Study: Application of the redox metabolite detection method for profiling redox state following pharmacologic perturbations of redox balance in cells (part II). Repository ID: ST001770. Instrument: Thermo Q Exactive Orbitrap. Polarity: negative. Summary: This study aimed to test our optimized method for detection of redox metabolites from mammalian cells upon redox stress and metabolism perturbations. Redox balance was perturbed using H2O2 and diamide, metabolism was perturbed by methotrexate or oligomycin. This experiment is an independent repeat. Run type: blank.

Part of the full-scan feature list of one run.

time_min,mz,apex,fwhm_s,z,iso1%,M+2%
19.16,230.936,2.3e4,19,-,-,-
19.16,564.792,2.3e4,20,-,-,-
19.16,154.088,2.2e4,33,-,-,-
19.16,488.829,2.1e4,7,-,-,-
19.16,354.892,2.0e4,22,-,-,-
19.16,336.900,1.9e4,20,-,-,-
19.16,670.757,1.9e4,11,-,-,-
19.16,544.829,1.7e4,13,-,-,-
19.16,121.066,1.6e4,26,-,-,-
19.16,513.820,1.6e4,7,-,-,-
19.16,466.989,1.5e4,7,-,-,-
19.16,505.834,1.4e4,9,-,-,-
19.16,166.015,1.4e4,11,-,-,-
19.16,225.150,1.3e4,8,-,-,-
19.18,330.912,1.4e4,9,-,-,-
19.20,386.881,3.0e4,21,-,-,-
19.20,314.899,2.9e4,39,-,-,-
19.20,337.390,2.7e4,13,-,-,-
19.20,346.915,2.5e4,22,-,-,-
19.20,272.922,2.4e4,11,-,-,-
19.20,408.856,2.3e4,11,-,-,-
19.20,129.039,2.1e4,37,-,-,-
19.20,467.831,2.0e4,4,-,-,-
19.20,385.865,1.9e4,18,-,-,-
19.20,223.077,1.9e4,18,-,-,-
19.20,221.182,1.7e4,18,-,-,-
19.20,338.885,1.7e4,8,-,-,-
19.20,296.908,1.7e4,27,-,-,-
19.20,414.847,1.6e4,22,-,-,-
19.20,131.071,1.6e4,9,-,-,-
19.20,674.782,1.5e4,4,-,-,-
19.20,682.770,1.4e4,9,-,-,-
19.22,335.900,2.6e4,15,-,-,-
19.24,145.123,2.7e4,11,-,-,-
19.24,373.873,2.7e4,8,-,-,-
19.24,114.056,2.5e4,31,-,-,-
19.24,126.031,2.5e4,18,-,-,-
19.24,330.881,2.4e4,34,-,-,-
19.24,313.903,2.4e4,8,-,-,-
19.24,459.841,2.2e4,7,-,-,-
